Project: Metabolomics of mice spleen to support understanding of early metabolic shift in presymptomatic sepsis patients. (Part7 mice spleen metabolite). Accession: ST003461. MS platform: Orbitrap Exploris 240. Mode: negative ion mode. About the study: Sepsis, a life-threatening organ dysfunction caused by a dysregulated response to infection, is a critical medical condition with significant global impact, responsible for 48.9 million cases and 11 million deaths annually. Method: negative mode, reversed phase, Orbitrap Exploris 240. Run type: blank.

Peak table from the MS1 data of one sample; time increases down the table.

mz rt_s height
218.868 880 3.2e4
369.877 880 2.9e4
218.952 880 3.4e4
350.858 880 3.4e4
327.831 881 4.5e4
178.949 881 3.3e4
191.937 881 3.1e4
101.981 882 2.9e4
304.915 882 5.3e4
550.799 882 4.5e4
278.890 882 3.7e4
172.894 882 3.0e4
203.074 882 2.7e4
130.939 882 2.4e4
154.974 883 4.1e4
131.935 883 3.5e4
264.889 883 2.3e4
210.867 884 4.2e4
130.984 884 3.4e4
657.717 884 2.8e4
450.843 884 2.3e4
114.949 884 3.6e4
527.808 884 3.5e4
174.961 884 2.4e4
152.978 884 2.3e4
624.708 885 2.9e4
256.921 885 2.7e4
481.793 885 2.6e4
187.098 885 2.9e4
488.807 885 2.7e4
617.768 885 2.6e4
660.709 885 2.4e4
263.866 886 4.9e4
165.894 886 4.3e4
616.769 886 3.6e4
518.832 887 3.4e4
208.977 887 3.3e4
417.849 887 3.1e4
500.784 887 3.0e4
556.720 887 2.8e4
